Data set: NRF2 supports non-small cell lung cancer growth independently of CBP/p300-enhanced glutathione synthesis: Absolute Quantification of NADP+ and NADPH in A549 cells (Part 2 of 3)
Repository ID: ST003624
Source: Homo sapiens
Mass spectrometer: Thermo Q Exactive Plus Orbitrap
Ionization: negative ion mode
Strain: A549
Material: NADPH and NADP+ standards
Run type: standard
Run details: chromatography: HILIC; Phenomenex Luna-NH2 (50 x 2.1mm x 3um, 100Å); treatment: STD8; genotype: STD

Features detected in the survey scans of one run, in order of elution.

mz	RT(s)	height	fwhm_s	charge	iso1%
156.944	625	1.0e6	5	-	-
141.032	625	3.2e4	5	-	-
217.033	625	2.9e4	6	-	-
94.981	626	1.1e6	2	-	-
175.043	626	9.4e5	5	-	-
216.983	626	4.5e4	16	-	-
172.966	626	6.0e4	9	-	-
76.970	627	2.8e5	1	-	-
299.013	627	3.4e4	5	-	-
141.012	628	2.9e5	10	-	-
155.947	628	1.4e6	1	-	-
61.988	628	9.8e5	8	-	-
73.030	628	4.2e5	4	-	-
217.028	628	3.2e4	4	-	-
99.007	629	1.8e5	1	-	-
61.020	629	5.9e4	2	-	-
132.982	629	4.7e5	7	-	-
250.361	630	2.8e4	3	-	-
94.981	631	1.1e6	5	-	-
232.937	631	2.7e4	30	-	-
141.030	632	3.8e4	3	-	-
217.027	632	3.4e4	6	-	-
73.030	632	3.9e5	2	-	-
94.981	632	1.0e6	1	-	-
141.012	633	2.9e5	10	-	-
154.941	633	1.2e5	22	-	-
175.043	633	9.3e5	5	-	-
143.021	634	3.1e5	8	-	-
76.970	634	3.1e5	4	-	-
172.965	634	6.5e4	16	-	-
155.947	635	1.5e6	2	-	-
61.988	635	1.0e6	3	-	-
73.030	635	4.2e5	4	-	-
156.944	635	9.3e5	2	-	-
78.959	636	3.4e4	125	-	-
216.972	636	2.9e4	18	-	-
94.981	637	1.0e6	7	-	-
175.043	637	9.7e5	5	-	-
216.982	637	3.6e4	9	-	-
156.944	637	1.1e6	4	-	-
540.002	637	2.9e4	5	-	-
141.012	638	3.2e5	11	-	-
172.950	638	7.5e4	9	-	-
76.970	638	2.9e5	3	-	-
99.007	639	2.4e5	8	-	-
155.002	639	3.7e5	14	-	-
116.929	639	2.4e5	78	-	-
61.988	639	9.8e5	5	-	-
172.968	639	3.3e4	2	-	-
76.970	640	3.1e5	3	-	-
172.966	640	6.3e4	11	-	-
141.033	640	3.1e4	2	-	-
132.982	641	4.3e5	2	-	-
299.013	641	2.8e4	4	-	-
172.951	641	7.6e4	8	-	-
94.981	642	9.9e5	1	-	-
73.030	642	4.2e5	3	-	-
141.030	642	4.2e4	3	-	-
155.947	642	1.5e6	3	-	-
175.043	642	9.5e5	8	-	-
132.982	642	4.8e5	4	-	-
216.983	643	3.9e4	12	-	-
155.947	644	1.5e6	3	-	-
156.944	644	9.1e5	1	-	-
94.981	645	1.0e6	6	-	-
141.034	645	2.9e4	5	-	-
73.030	645	4.3e5	4	-	-
76.970	645	3.0e5	7	-	-
60.020	645	4.2e4	2	-	-
61.988	646	9.4e5	5	-	-
202.030	646	3.1e4	3	-	-
172.950	646	6.9e4	10	-	-
132.982	648	4.5e5	3	-	-
156.944	648	9.9e5	3	-	-
73.030	648	4.0e5	2	-	-
155.947	649	1.5e6	5	-	-
175.043	649	9.7e5	4	-	-
141.012	649	3.0e5	14	-	-
173.962	649	3.0e4	11	-	-
172.966	650	6.9e4	7	-	-
141.030	650	4.6e4	3	-	-
217.027	650	4.0e4	2	-	-
94.981	652	1.0e6	1	-	-
216.980	652	2.9e4	3	-	-
172.950	653	7.0e4	8	-	-
217.026	653	3.3e4	8	-	-
132.982	654	4.4e5	4	-	-
76.970	654	2.7e5	2	-	-
155.947	655	1.4e6	1	-	-
94.981	656	1.1e6	6	-	-
132.982	656	4.6e5	2	1	3
73.030	657	3.8e5	1	-	-
60.020	657	3.6e4	2	-	-
156.944	658	1.0e6	12	-	-
76.970	658	3.1e5	7	-	-
216.972	658	3.2e4	7	-	-
73.030	660	4.1e5	4	-	-
172.965	660	6.3e4	13	-	-
61.988	660	1.1e6	10	-	-
132.982	661	4.7e5	6	-	-
141.001	661	3.3e4	5	-	-
73.030	661	4.4e5	2	-	-
172.950	662	7.6e4	10	-	-
172.952	662	6.2e4	3	-	-
154.941	662	1.3e5	19	-	-
73.030	663	4.2e5	1	-	-
155.002	663	4.0e5	20	-	-
141.030	664	4.3e4	4	-	-
216.983	664	3.5e4	4	-	-
217.027	664	3.1e4	4	-	-
216.977	664	2.6e4	2	-	-
143.021	664	3.3e5	8	-	-
141.012	664	3.1e5	14	-	-
68.996	664	1.4e5	49	-	-
299.013	664	2.8e4	11	-	-
76.970	665	3.4e5	4	-	-
61.988	665	1.2e6	5	-	-
94.981	665	1.2e6	8	-	-
132.982	665	4.7e5	11	-	-
172.965	665	7.0e4	12	-	-
156.944	666	1.1e6	5	-	-
141.012	666	3.3e5	4	-	-
173.962	666	2.7e4	3	-	-
172.952	666	6.0e4	5	-	-
172.081	666	2.7e4	1	-	-
156.057	667	4.0e5	432	-	-
61.988	667	1.3e6	1	-	-
271.925	667	2.6e4	8	-	-
172.950	667	7.9e4	8	-	-
173.961	667	3.2e4	14	-	-
217.035	667	2.7e4	8	-	-
99.007	668	2.7e5	2	-	-
76.970	669	3.5e5	2	-	-
172.966	669	7.2e4	12	-	-
172.081	669	3.7e4	3	-	-
156.057	669	5.2e5	2	-	-
116.929	669	4.3e5	22	-	-
73.030	669	4.7e5	1	-	-
216.983	669	3.0e4	8	-	-
94.981	670	1.3e6	3	-	-
154.958	670	3.5e4	9	-	-
61.988	670	1.5e6	7	-	-
156.944	670	1.1e6	2	-	-
143.021	670	3.6e5	7	-	-
172.080	671	5.0e4	3	-	-
76.970	671	3.6e5	3	-	-
141.034	671	3.4e4	8	-	-
156.057	672	8.1e5	3	-	-
73.030	672	4.9e5	6	-	-
94.981	673	1.2e6	3	-	-
156.944	674	9.9e5	2	-	-
141.013	674	3.6e5	2	-	-
99.007	674	3.1e5	6	-	-
172.081	674	8.7e4	5	1	16
156.057	675	1.1e6	3	-	-
61.988	675	1.5e6	4	-	-
76.970	675	3.7e5	3	-	-
562.960	675	3.0e4	8	-	-
73.030	676	5.1e5	4	-	-
132.982	676	4.1e5	4	-	-
141.012	676	3.9e5	13	-	-
172.082	676	8.4e4	2	-	-
155.952	676	2.6e4	3	-	-
99.007	677	3.1e5	2	-	-
175.043	678	1.5e6	26	-	-
156.944	678	1.0e6	4	-	-
73.030	678	4.4e5	1	-	-
76.970	678	3.8e5	3	-	-
177.047	679	2.5e4	12	-	-
172.081	679	1.2e5	7	-	-
175.043	679	1.5e6	2	-	-
156.944	679	9.9e5	1	-	-
172.951	679	7.9e4	8	-	-
173.962	679	3.8e4	17	-	-
155.952	679	2.8e4	4	-	-
132.982	680	3.5e5	2	-	-
60.020	680	4.6e4	2	-	-
94.981	681	1.3e6	4	-	-
76.970	681	4.0e5	2	-	-
141.012	682	4.2e5	5	-	-
132.982	682	3.8e5	2	-	-
99.007	682	3.3e5	6	-	-
585.284	682	2.7e4	6	-	-
216.979	682	2.5e4	6	-	-
172.951	682	7.1e4	4	-	-
76.970	683	4.3e5	4	-	-
158.989	683	3.2e4	10	-	-
132.982	683	3.2e5	1	-	-
61.021	684	8.1e4	4	-	-
65.015	685	1.3e5	8	-	-
60.020	685	5.7e4	4	-	-
156.944	685	1.1e6	3	-	-
132.982	685	3.7e5	2	-	-
599.300	685	2.3e5	13	1	47
539.278	685	1.4e5	8	-	-
202.030	685	2.6e4	8	-	-
172.081	686	1.6e5	10	-	-
76.970	687	4.1e5	3	-	-
132.982	688	3.4e5	2	-	-
143.071	688	3.2e4	6	-	-
132.982	689	3.5e5	1	-	-
